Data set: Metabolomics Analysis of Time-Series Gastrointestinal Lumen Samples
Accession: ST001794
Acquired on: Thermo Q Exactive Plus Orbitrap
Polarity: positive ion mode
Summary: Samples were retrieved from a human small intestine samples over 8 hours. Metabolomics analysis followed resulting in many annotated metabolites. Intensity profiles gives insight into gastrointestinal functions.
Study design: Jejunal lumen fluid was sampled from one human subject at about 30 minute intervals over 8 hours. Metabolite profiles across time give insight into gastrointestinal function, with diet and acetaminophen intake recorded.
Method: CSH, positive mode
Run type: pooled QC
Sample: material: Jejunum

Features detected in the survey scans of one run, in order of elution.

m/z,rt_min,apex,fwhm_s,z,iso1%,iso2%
211.1944,10.85,2.2e5,19,-,-,-
214.0679,10.85,1.9e5,2,-,-,-
908.8684,10.86,1.1e6,4,1,57,24
845.7035,10.86,1.0e6,4,1,64,23
214.1096,10.86,3.7e5,10,-,-,-
1220.0065,10.86,3.2e5,4,1,73,-
1636.4645,10.86,2.1e5,2,1,106,56
158.1910,10.86,2.1e5,19,-,-,-
214.0628,10.86,1.5e5,8,-,-,-
198.1775,10.87,3.0e5,3,-,-,-
880.8358,10.87,2.8e5,4,-,-,-
449.3392,10.90,3.7e5,18,1,30,-
715.5820,10.90,3.0e5,3,1,41,-
490.8717,10.90,2.0e5,4,-,-,-
548.4696,10.90,1.5e5,6,-,-,-
699.6080,10.91,8.7e5,4,1,64,15
139.1235,10.91,8.6e5,4,-,-,-
318.2417,10.91,4.6e5,17,1,13,-
436.3286,10.91,2.9e5,51,-,-,-
566.8913,10.91,1.9e5,7,-,-,-
304.2624,10.91,1.4e5,4,-,-,-
214.0315,10.91,7.7e5,7,1,13,-
214.0748,10.92,6.8e5,165,-,-,-
713.6234,10.92,3.5e5,4,1,38,-
844.8020,10.92,1.7e5,2,-,-,-
854.8302,10.92,1.6e5,3,-,-,-
897.7351,10.94,8.9e5,3,1,65,22
934.8820,10.94,5.6e5,6,1,52,-
871.7196,10.94,2.2e5,3,-,-,-
167.1550,10.94,2.0e5,9,-,-,-
920.8686,10.95,5.7e5,5,1,60,26
142.0043,10.95,4.4e5,3,-,-,-
880.8254,10.95,2.4e5,5,-,-,-
963.9100,10.95,1.5e5,2,-,-,-
214.0715,10.95,3.9e5,10,-,-,-
694.6534,10.95,2.2e5,3,-,-,-
236.1686,10.95,1.7e5,7,-,-,-
214.0634,10.95,1.5e5,7,-,-,-
198.1776,10.96,3.3e5,5,-,-,-
916.8370,10.96,1.9e5,4,-,-,-
214.9580,10.96,1.7e5,5,-,-,-
213.2286,10.96,1.7e5,3,-,-,-
214.0359,10.97,6.2e5,2,-,-,-
410.3882,10.97,2.6e5,5,-,-,-
304.1772,10.98,2.7e5,3,-,-,-
214.1131,10.98,1.8e5,5,-,-,-
219.1974,10.98,1.8e5,5,-,-,-
302.1420,10.98,1.6e5,4,-,-,-
1293.2232,10.98,1.9e5,3,-,-,-
1532.3627,10.98,1.7e5,4,-,-,-
225.7082,10.99,2.8e5,4,-,-,-
395.3690,10.99,2.4e5,5,-,-,-
923.7509,11.00,1.2e6,8,1,54,27
958.8848,11.00,1.1e6,5,1,88,-
929.8333,11.00,1.1e6,5,-,-,-
409.3846,11.00,7.1e5,6,-,-,-
225.7011,11.00,4.9e5,4,2,17,-
975.7652,11.00,3.2e5,5,1,60,-
225.9519,11.00,3.1e5,4,-,-,-
603.5376,11.00,3.1e5,4,-,-,-
928.8368,11.00,2.6e5,3,-,-,-
944.8639,11.00,2.5e5,3,1,84,-
1111.7424,11.00,2.3e5,2,-,-,-
350.2557,11.00,2.3e5,4,-,-,-
917.8370,11.00,2.1e5,5,1,88,-
1560.3846,11.00,2.0e5,2,-,-,-
225.9588,11.00,1.9e5,4,-,-,-
219.4486,11.00,1.5e5,4,-,-,-
226.9404,11.00,1.4e5,6,-,-,-
1324.1951,11.01,8.7e5,5,1,107,45
1319.2384,11.01,4.4e5,4,1,103,48
943.8492,11.01,1.6e5,5,-,-,-
696.6685,11.01,9.2e5,5,1,57,23
1558.3787,11.01,2.5e5,5,-,-,-
752.7313,11.01,1.7e5,3,-,-,-
458.4224,11.01,1.6e5,5,-,-,-
1298.1796,11.02,2.9e5,4,1,115,55
738.7151,11.02,1.5e5,5,-,-,-
214.1507,11.03,6.0e5,4,-,-,-
159.0273,11.03,1.7e5,46,-,-,-
689.5667,11.04,3.6e5,4,1,49,-
214.0324,11.04,8.0e5,14,-,-,-
142.0044,11.04,4.2e5,6,-,-,-
144.1752,11.04,2.6e5,46,-,-,-
139.1235,11.05,8.4e5,2,-,-,-
933.7924,11.05,1.6e5,2,-,-,-
214.0300,11.06,5.1e5,6,-,-,-
237.0768,11.06,1.6e5,5,-,-,-
1063.8716,11.06,1.5e5,5,-,-,-
469.3307,11.06,1.5e5,6,-,-,-
214.1062,11.07,5.4e5,35,-,-,-
214.0679,11.07,2.1e5,3,-,-,-
804.5499,11.07,2.1e5,5,-,-,-
258.1509,11.07,1.9e5,5,-,-,-
214.1213,11.07,1.6e5,6,-,-,-
588.8220,11.07,1.5e5,4,-,-,-
217.1057,11.07,2.3e5,5,-,-,-
304.2624,11.07,1.9e5,5,-,-,-
210.0593,11.08,1.8e5,10,-,-,-
173.0792,11.08,1.7e5,4,-,-,-
214.1000,11.09,1.0e6,6,-,-,-
196.1600,11.10,1.5e5,6,-,-,-
187.0624,11.11,4.1e5,282,-,-,-
873.7866,11.12,4.1e5,5,-,-,-
130.1617,11.13,2.2e5,3,-,-,-
942.7800,11.14,1.9e5,4,1,67,-
896.8514,11.14,5.6e5,5,-,-,-
868.8309,11.14,5.4e5,5,-,-,-
925.8999,11.14,5.2e5,5,1,68,21
1265.0717,11.14,3.0e5,6,1,88,-
938.9087,11.14,1.8e5,4,-,-,-
910.8642,11.14,1.6e5,4,-,-,-
911.8763,11.15,1.9e5,4,-,-,-
952.9245,11.15,1.4e5,5,-,-,-
918.8514,11.16,1.9e5,4,-,-,-
125.1079,11.17,6.9e5,18,-,-,-
890.8202,11.17,4.9e5,4,1,81,32
864.8047,11.17,1.7e5,3,-,-,-
138.1283,11.18,1.5e5,3,-,-,-
974.9161,11.18,1.4e5,3,1,42,-
435.3235,11.19,9.3e5,48,-,-,-
895.7772,11.19,6.0e5,5,1,54,32
399.3962,11.19,1.7e5,9,-,-,-
960.9000,11.19,1.6e5,4,1,43,-
734.8262,11.19,1.6e5,4,-,-,-
214.1517,11.20,3.9e5,2,-,-,-
422.8837,11.20,2.5e5,13,-,-,-
844.8014,11.20,1.5e5,3,-,-,-
252.0469,11.20,2.0e5,4,-,-,-
304.2624,11.20,1.9e5,5,-,-,-
173.0792,11.21,1.7e5,4,-,-,-
214.1467,11.22,8.0e5,12,-,-,-
804.5503,11.22,2.2e5,4,-,-,-
214.9581,11.22,2.0e5,10,-,-,-
214.0363,11.23,5.9e5,3,-,-,-
125.1079,11.24,6.4e5,22,-,-,-
422.3283,11.24,1.6e5,8,-,-,-
908.8684,11.25,4.5e5,3,1,78,14
1248.0401,11.25,4.0e5,4,1,73,-
879.8171,11.25,3.8e5,3,-,-,-
1692.5318,11.25,2.6e5,3,1,144,56
893.8323,11.25,1.6e5,3,-,-,-
1496.3614,11.25,1.4e5,3,1,104,-
214.1443,11.26,4.9e5,3,-,-,-
214.0337,11.27,8.2e5,8,-,-,-
130.1617,11.27,2.2e5,2,-,-,-
498.9031,11.28,3.7e5,146,-,-,-
566.8911,11.28,2.1e5,24,-,-,-
198.1968,11.28,1.5e5,16,-,-,-
198.1776,11.29,2.6e5,5,-,-,-
717.5974,11.30,2.6e5,5,-,-,-
196.1810,11.30,1.7e5,22,-,-,-
1380.2588,11.31,3.3e5,5,1,112,54
1355.2446,11.32,2.1e5,5,1,35,-
696.6681,11.33,2.9e5,5,1,48,-
490.8718,11.33,1.9e5,4,-,-,-
701.6238,11.33,8.3e5,5,1,55,-
718.6009,11.33,1.7e5,4,-,-,-
142.0044,11.34,4.2e5,16,-,-,-
724.6994,11.34,3.3e5,4,1,45,-
1354.2408,11.34,2.7e5,4,-,-,-
158.0353,11.34,1.5e5,26,-,-,-
214.1501,11.35,6.5e5,8,1,10,-
962.9147,11.35,2.7e5,3,1,57,-
932.8678,11.36,7.8e5,5,1,68,29
878.8214,11.36,7.2e5,5,1,59,-
930.8526,11.36,3.6e5,5,1,87,-
948.8999,11.36,2.8e5,5,1,77,-
702.8662,11.36,2.0e5,33,-,-,-
974.9160,11.36,9.2e5,5,1,72,29
988.9317,11.36,6.3e5,5,1,70,32
935.8082,11.36,4.1e5,6,1,67,28
960.8987,11.36,2.1e5,2,-,-,-
354.8959,11.36,2.0e5,3,-,-,-
718.8549,11.36,1.6e5,5,-,-,-
883.7767,11.37,7.3e5,6,1,58,22
925.7658,11.37,5.1e5,5,1,47,-
352.8990,11.38,5.1e5,255,-,-,-
198.1967,11.38,1.6e5,8,-,-,-
139.1235,11.39,9.2e5,24,1,15,-
1025.8334,11.39,1.8e5,7,-,-,-
320.2575,11.39,7.5e5,38,-,-,-
214.0303,11.39,5.8e5,7,1,18,-
449.3393,11.39,4.2e5,6,1,31,-
803.5465,11.39,3.6e5,5,1,59,-
556.8625,11.39,3.3e5,27,-,-,-
292.2269,11.39,1.4e5,3,-,-,-
214.0365,11.40,5.3e5,8,-,-,-
415.2742,11.40,4.0e5,46,-,-,-
252.0468,11.41,2.3e5,4,-,-,-
546.8335,11.41,1.9e5,15,-,-,-
237.0768,11.41,1.9e5,4,-,-,-
297.2631,11.42,2.0e5,28,-,-,-
218.0853,11.43,2.2e5,15,-,-,-
410.8578,11.44,1.8e5,15,-,-,-
135.1021,11.45,4.5e5,29,-,-,-
198.1776,11.45,3.6e5,18,-,-,-
478.8456,11.45,2.1e5,13,-,-,-
214.1459,11.45,8.1e5,2,-,-,-
760.8254,11.45,1.5e5,6,-,-,-
